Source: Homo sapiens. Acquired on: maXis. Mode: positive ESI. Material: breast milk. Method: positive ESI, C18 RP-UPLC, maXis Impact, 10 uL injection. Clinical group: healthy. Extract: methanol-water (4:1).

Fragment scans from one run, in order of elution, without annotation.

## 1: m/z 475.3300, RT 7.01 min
473.196=28 457.317=30 439.309=28 317.700=28 311.172=52 294.170=61 293.163=547 276.156=220 275.154=999 259.162=31 258.146=35 257.142=131 255.072=26 254.076=26 246.987=25 239.133=222 221.990=27 167.021=26

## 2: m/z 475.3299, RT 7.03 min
457.315=40 341.206=20 313.094=20 312.003=23 311.174=36 298.167=32 296.170=24 294.168=94 293.164=477 276.157=118 275.153=999 257.213=32 257.141=190 239.129=203 233.109=24 226.962=22

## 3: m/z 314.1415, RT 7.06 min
311.186=112 293.164=223 293.054=59 277.189=150 276.162=69 275.152=999 275.102=49 272.098=51 257.141=286 257.109=48 239.132=199 177.159=47 175.015=64 165.031=105 155.039=49 149.061=81 107.085=56 105.033=181

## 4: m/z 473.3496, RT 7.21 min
378.222=106 377.221=366 359.210=642 322.724=178 322.225=454 321.193=180 304.189=96 303.183=999 285.243=159 285.173=390 267.162=148 226.134=163 223.048=773 217.127=327 167.021=303 149.010=326 131.000=204 112.027=269

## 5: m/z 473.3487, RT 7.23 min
377.223=616 360.214=157 359.211=653 322.728=177 322.226=611 321.194=258 304.189=177 303.183=999 285.241=99 285.170=242 267.163=104 223.048=779 217.129=489 211.206=133 167.024=468 149.012=382 131.001=235 112.028=200

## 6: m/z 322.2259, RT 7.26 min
304.188=165 303.183=999 286.253=54 286.174=75 285.236=92 285.166=68 267.161=199 224.049=56 223.047=126 178.980=53 171.017=67 167.021=233 149.010=254 131.001=217 113.028=65 98.976=74 95.086=61 84.961=55

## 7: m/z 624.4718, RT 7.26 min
622.029=999 558.018=39 540.005=134 477.991=48 475.995=41 393.972=26 359.209=23 326.237=28 325.235=388 322.227=77

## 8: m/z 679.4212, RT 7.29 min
587.417=78 569.410=206 551.390=110 378.220=77 377.223=110 375.249=358 360.215=118 359.210=312 341.200=147 339.214=112 322.201=101 321.195=218 305.185=75 304.195=86 303.186=999 285.175=171 267.167=86 184.073=412

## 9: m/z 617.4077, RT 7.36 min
558.014=28 540.015=57 415.964=27 393.958=55 375.247=22 348.161=29 343.218=24 334.179=134 333.176=471 331.949=23 322.182=22 318.159=27 316.167=172 315.164=999 288.060=22 285.171=34 187.059=23

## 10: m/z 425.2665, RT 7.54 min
425.266=999 368.189=44 367.187=51 310.179=39 248.153=39 241.140=47 217.062=41 201.165=40 184.070=57 175.097=43 169.049=55 167.020=94 149.012=43 137.126=43 131.083=55 126.027=38 119.085=42 95.081=54

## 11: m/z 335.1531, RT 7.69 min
333.151=308 317.177=999 285.135=146 203.021=155 197.010=148 189.007=345 185.008=146 181.018=137 174.990=182 170.992=222 168.986=159 167.004=143 163.008=165 154.983=190 151.006=145 146.997=164 142.996=140 122.972=165

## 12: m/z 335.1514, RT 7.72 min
333.165=177 331.138=164 318.185=258 317.177=999 189.000=152 185.009=274 178.022=152 176.986=191 174.991=196 169.009=145 165.016=138 161.012=165 158.993=145 157.015=145 149.058=186 149.011=199 140.982=239 131.000=149

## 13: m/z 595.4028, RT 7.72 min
337.193=20 336.193=271 335.189=999 319.160=38 318.179=149 317.177=697 241.107=25 203.021=22

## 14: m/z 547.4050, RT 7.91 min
506.364=75 487.273=46 451.366=44 379.183=47 361.200=45 349.213=51 331.226=52 330.205=386 329.200=947 312.194=181 311.186=999 293.178=317 227.020=55 214.892=50 197.124=51 177.018=76 176.900=52 140.066=54

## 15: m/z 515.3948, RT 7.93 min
405.249=288 388.246=109 387.241=602 350.759=393 350.256=633 349.228=137 332.222=167 331.217=999 314.214=102 313.272=108 313.207=267 295.196=135 231.143=582 223.049=588 167.023=181 149.011=129 131.000=285 112.029=142

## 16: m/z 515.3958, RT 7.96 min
405.252=427 388.242=88 387.242=653 369.231=97 350.762=187 350.258=535 349.226=172 332.221=158 331.217=999 313.206=404 295.196=230 240.146=112 239.238=95 231.143=373 223.049=784 167.022=256 149.013=253 131.002=90

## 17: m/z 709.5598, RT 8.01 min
383.170=28 380.287=143 379.282=686 378.323=20 363.262=23 355.272=28 354.272=161 353.267=999 184.072=26

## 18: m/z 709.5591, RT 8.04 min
383.174=27 382.173=25 381.283=39 380.286=123 379.282=810 377.314=22 377.272=41 355.273=34 354.270=189 353.267=999 343.196=35 184.074=95

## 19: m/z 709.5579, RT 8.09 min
381.290=31 380.285=218 379.282=999 354.268=69 353.267=392

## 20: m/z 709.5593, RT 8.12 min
381.286=30 380.286=186 379.282=999 354.271=77 353.267=368

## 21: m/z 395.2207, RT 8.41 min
367.201=169 199.033=198 195.068=242 191.021=219 189.005=685 187.026=176 177.002=296 174.989=999 173.013=238 161.008=206 158.996=339 157.012=200 149.010=161 148.961=213 145.017=154 140.000=175 131.000=155 116.981=214

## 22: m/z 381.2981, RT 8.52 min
203.021=524 199.025=336 191.001=311 189.005=999 187.004=283 185.011=689 181.053=277 174.988=597 170.995=544 167.037=357 157.015=213 156.981=192 153.020=235 149.011=402 143.001=366 140.986=193 132.995=221 131.000=414

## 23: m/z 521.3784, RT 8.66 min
519.262=127 387.766=66 381.306=77 381.245=61 371.252=73 297.215=61 293.161=64 257.985=69 239.987=58 236.059=72 205.195=59 194.882=60 184.072=999 179.036=59 175.025=61 163.068=67 157.019=71 95.087=68

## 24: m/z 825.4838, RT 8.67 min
825.484=170 823.464=42 786.318=26 730.378=24 707.539=36 649.473=36 648.478=55 541.477=29 467.341=35 307.978=70 306.984=134 305.981=999 303.987=82 257.999=23 246.908=32 206.057=114 184.888=23 184.075=96

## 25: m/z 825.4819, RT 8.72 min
825.489=221 823.488=37 707.541=29 649.481=39 648.479=69 600.375=22 540.503=22 307.988=51 306.982=211 305.981=999 303.985=74 288.977=39 278.280=25 206.054=58 191.178=23 185.076=22 184.075=80 102.094=41

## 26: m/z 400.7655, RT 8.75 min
395.989=81 302.172=79 272.986=91 264.267=112 261.168=66 260.002=73 258.001=104 256.004=116 250.067=81 237.073=68 235.050=92 226.040=72 184.073=999 183.960=71 162.951=71 133.973=67 125.002=198 86.098=66

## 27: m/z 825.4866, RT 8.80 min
825.478=192 708.567=26 707.541=21 648.486=36 540.474=22 307.975=37 306.981=145 306.063=21 305.981=999 303.991=25 288.974=21 184.072=85 146.986=50 104.109=37 97.100=21

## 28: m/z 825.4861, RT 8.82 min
825.480=182 707.557=50 666.495=27 648.479=84 542.478=29 540.474=56 337.293=24 307.985=85 306.983=198 305.981=999 303.991=50 288.974=35 278.281=26 226.017=23 206.058=83 184.073=190 124.999=24 104.107=82

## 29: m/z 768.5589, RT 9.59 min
766.540=67 630.548=99 629.550=228 628.537=401 627.535=999 625.515=125 603.530=93 365.309=79 363.284=66 341.313=56 267.270=74 265.255=64 184.070=295 131.090=56 128.158=62 123.118=62 120.965=63 115.075=56

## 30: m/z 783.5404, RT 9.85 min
762.500=26 649.406=25 591.373=32 534.335=33 533.334=30 475.288=59 417.254=37 393.297=22 261.166=31 251.188=24 186.086=26 185.074=42 184.073=999 175.134=35 157.125=27 143.012=25 115.076=34

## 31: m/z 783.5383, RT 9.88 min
765.501=38 707.495=24 649.409=44 592.379=37 591.373=57 533.330=40 531.313=25 475.289=83 418.258=41 417.242=104 341.196=36 250.185=34 233.172=44 200.130=33 185.075=68 184.074=999 117.093=40 87.043=41

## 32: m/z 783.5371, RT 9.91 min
708.461=67 707.452=104 705.457=40 649.420=53 591.366=82 533.331=90 475.291=94 457.280=41 418.253=41 417.244=67 412.288=35 359.202=52 279.172=44 233.175=40 203.128=54 185.077=59 184.073=999 175.128=51

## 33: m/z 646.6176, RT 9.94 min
630.454=47 628.625=41 533.258=42 532.245=63 531.240=158 419.246=41 284.300=47 282.277=73 280.267=99 265.274=76 264.267=527 263.260=254 262.252=999 252.267=77 250.248=79 205.194=39 181.190=48 128.073=51

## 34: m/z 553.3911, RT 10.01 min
553.391=501 551.633=53 550.630=46 463.271=41 363.116=44 315.191=45 314.188=103 313.181=999 312.172=49 282.278=45 177.110=62 174.070=42 157.124=95 145.103=58 132.093=39 128.061=53 117.093=70 99.042=55

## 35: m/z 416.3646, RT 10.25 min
416.365=280 205.126=40 192.112=21 191.107=267 177.089=95 173.090=21 163.075=25 152.078=106 151.075=999 150.067=252 149.096=23 123.091=28 122.073=50

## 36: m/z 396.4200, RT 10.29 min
396.422=999 394.345=192 335.956=60 285.128=52 233.004=64 231.057=48 228.228=80 187.037=63 173.012=51 172.174=102 164.991=51 146.992=62 144.137=160 115.964=50

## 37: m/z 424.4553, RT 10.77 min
424.452=999 293.212=53 281.940=54 242.248=44 228.234=77 200.199=201 185.118=54 162.975=51 151.122=62 133.974=59 119.982=55 106.986=46 95.082=44 88.077=59

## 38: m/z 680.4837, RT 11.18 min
665.460=57 664.460=252 663.451=408 609.392=72 608.394=203 607.390=656 553.346=62 552.331=359 551.330=999 497.274=39 496.270=254 495.267=986 440.211=51 439.202=202 384.314=25 227.046=25 131.007=24 117.966=24

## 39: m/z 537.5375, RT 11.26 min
537.533=36 535.317=26 300.309=62 299.305=177 283.283=289 282.280=999 281.295=202 254.249=28

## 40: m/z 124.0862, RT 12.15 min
124.086=999 122.080=40 109.074=45 108.079=98 107.061=241 106.059=40 84.072=34 83.058=64
